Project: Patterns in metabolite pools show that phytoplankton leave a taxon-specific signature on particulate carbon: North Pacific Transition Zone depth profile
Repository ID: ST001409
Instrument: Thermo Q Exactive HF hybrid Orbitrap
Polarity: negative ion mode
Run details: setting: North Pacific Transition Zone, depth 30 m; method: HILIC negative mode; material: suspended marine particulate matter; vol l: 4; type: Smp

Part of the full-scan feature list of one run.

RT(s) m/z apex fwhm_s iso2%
599 149.045 7.0e5 11 -
601 197.808 5.0e7 4 -
601 195.811 4.1e7 4 -
601 160.842 3.6e7 5 -
601 162.839 3.3e7 6 -
601 199.805 2.5e7 5 -
601 132.867 5.8e6 50 -
601 134.864 4.6e6 48 -
601 136.862 1.5e6 51 -
601 92.927 1.1e6 28 -
601 94.924 9.1e5 45 -
601 124.990 8.1e5 4 -
602 106.040 2.2e6 19 -
605 154.994 1.1e6 10 32
605 219.046 7.4e5 27 -
607 127.050 4.0e6 10 -
608 289.070 1.4e6 8 35
611 106.040 1.8e6 18 -
615 155.001 2.3e7 16 5
617 96.969 4.4e7 66 -
617 98.966 1.6e7 66 -
617 61.987 1.2e6 6 -
617 78.918 1.1e6 6 -
619 244.083 1.1e7 10 1
619 248.055 1.3e6 19 -
620 246.058 3.6e6 20 -
623 78.918 1.1e6 24 -
623 196.065 8.2e5 24 -
625 289.070 2.9e6 10 35
637 187.061 8.7e5 9 -
637 155.011 7.3e5 8 -
638 160.841 2.9e6 4 -
638 162.839 2.7e6 4 -
638 197.808 1.4e6 4 -
638 195.811 1.0e6 4 -
638 199.805 7.0e5 4 -
646 167.013 6.8e5 14 -
647 123.901 6.6e5 23 -
650 301.983 8.4e5 27 -
651 195.976 3.6e6 28 -
651 193.979 2.7e6 27 -
651 197.973 1.7e6 28 -
651 247.059 1.3e6 9 30
651 356.984 7.2e5 22 -
653 125.945 8.6e5 26 -
654 89.969 2.1e6 24 -
654 329.484 8.7e5 20 -
655 87.972 3.2e6 23 -
656 142.972 3.7e6 26 -
656 144.969 1.2e6 24 -
656 245.044 1.1e6 7 -
657 328.485 7.5e5 20 -
658 70.945 1.7e7 25 -
658 72.942 1.4e7 25 -
658 74.939 2.9e6 23 -
659 140.975 3.7e6 26 -
659 123.948 8.5e5 26 -
660 330.482 6.9e5 20 -
661 248.980 6.6e5 26 -
662 303.980 7.4e5 25 -
662 462.991 6.7e5 28 -
665 345.131 2.1e6 5 -
665 88.039 1.8e6 5 -
665 130.061 1.5e6 4 -
665 92.927 1.4e6 4 -
665 118.050 1.2e6 4 -
665 243.099 9.2e5 4 -
665 94.924 9.0e5 5 -
665 166.038 8.9e5 4 -
665 246.058 7.8e5 27 -
666 96.969 7.2e7 76 -
666 98.966 2.7e7 76 -
666 135.029 6.6e6 6 -
666 215.033 3.1e6 4 32
666 80.916 1.7e6 7 -
666 78.918 1.5e6 6 -
666 174.077 1.3e6 5 -
666 136.862 1.1e6 28 -
666 167.013 8.8e5 6 -
667 132.867 3.6e6 27 -
667 134.864 2.7e6 27 -
667 247.059 9.0e5 6 32
668 61.987 1.9e6 53 -
669 97.972 8.3e5 78 -
669 60.983 6.8e5 10 -
670 195.051 7.7e5 13 -
672 292.073 2.3e6 9 30
672 123.901 1.5e6 8 -
672 242.080 1.4e6 11 -
672 318.097 1.3e6 8 -
672 171.006 7.0e5 9 -
672 154.062 1.8e6 13 4
673 155.059 1.0e6 12 -
674 60.967 7.3e5 6 -
678 167.836 1.0e6 26 -
681 61.987 1.9e6 47 -
683 271.005 7.0e5 19 -
684 169.833 1.2e6 28 -
686 249.022 9.1e5 14 -
688 126.002 9.8e5 17 -
689 124.006 2.0e7 17 -
691 60.983 7.2e5 24 -
692 106.040 2.2e6 4 -
693 132.867 1.8e6 36 -
693 114.935 9.4e5 56 -
697 123.901 1.7e6 26 -
699 478.165 1.9e6 8 4
700 145.061 4.1e6 10 -
700 389.127 3.8e6 10 -
700 353.150 2.4e6 10 -
701 391.123 1.2e6 10 -
701 60.983 7.2e5 20 -
705 195.051 1.2e6 10 -
705 280.104 6.8e5 7 -
707 331.115 2.8e6 9 -
709 106.040 3.4e6 4 -
709 123.901 1.7e6 37 -
709 131.045 1.2e6 9 -
709 107.035 7.9e5 4 -
709 109.040 6.9e5 4 -
711 219.051 6.6e5 10 -
713 106.040 3.7e6 4 -
713 107.035 9.9e5 5 -
713 83.024 7.6e5 4 -
713 145.051 6.7e5 5 -
715 94.980 1.2e6 208 -
723 197.808 1.1e8 5 -
723 195.811 8.6e7 6 -
723 199.805 5.4e7 7 -
723 124.006 1.5e6 4 -
723 60.983 9.3e5 18 -
724 83.024 6.7e5 7 -
725 104.034 8.8e5 10 -
725 114.935 7.0e5 5 -
727 106.040 2.6e6 9 -
727 107.035 8.9e5 7 -
728 195.051 9.0e5 10 -
728 60.983 7.6e5 5 -
728 61.987 1.5e6 158 -
730 229.049 1.5e6 8 39
730 74.024 1.2e6 9 -
731 134.894 1.1e6 9 -
732 214.049 1.6e6 9 -
735 121.029 8.4e5 13 -
737 165.019 2.0e6 11 -
738 351.042 1.9e6 12 -
739 346.056 2.7e6 11 -
739 123.901 1.6e6 18 -
739 60.983 9.3e5 15 -
739 197.808 6.6e5 7 -
741 60.967 6.8e5 9 -
742 106.040 2.2e6 4 -
742 107.035 8.0e5 4 -
744 132.867 1.3e6 103 -
746 115.003 8.8e5 9 -
747 60.983 8.9e5 10 -
748 389.127 1.7e6 10 -
749 194.997 1.2e6 8 -
751 353.150 2.0e6 11 -
753 500.203 1.0e6 6 -
754 146.045 1.9e7 9 -
754 317.055 1.4e7 8 5
754 102.055 2.0e6 9 -
754 128.034 1.9e6 9 -
758 60.983 8.7e5 11 -
760 61.001 7.0e5 9 -
768 88.039 9.8e5 5 -
770 132.029 9.5e6 8 -
771 88.039 1.2e6 5 -
773 106.040 1.7e6 7 -
776 60.983 9.1e5 18 -
778 123.901 1.9e6 60 -
784 60.983 9.3e5 10 -
791 60.967 6.9e5 8 -
792 106.040 2.0e6 4 -
792 83.024 6.9e5 7 -
793 117.018 7.3e5 3 -
794 60.983 9.7e5 5 -
795 106.040 2.3e6 4 -
795 107.035 7.4e5 5 -
797 121.044 8.1e6 8 -
797 117.018 3.8e6 9 -
800 147.029 9.0e5 11 -
802 106.040 1.2e6 6 -
805 323.029 8.9e5 9 -
809 106.040 1.8e6 10 -
810 145.013 1.8e6 9 -
810 60.983 1.0e6 6 -
811 171.015 1.1e6 8 -
813 61.017 8.9e5 7 -
813 60.870 7.4e5 12 -
814 60.983 9.1e5 14 -
815 125.899 8.1e5 216 -
819 123.901 2.0e6 33 -
819 60.967 1.0e6 17 -
820 61.017 1.0e6 14 -
821 60.870 6.8e5 5 -
830 60.967 9.7e5 5 -
836 165.019 1.0e6 8 -
837 60.870 6.8e5 8 -
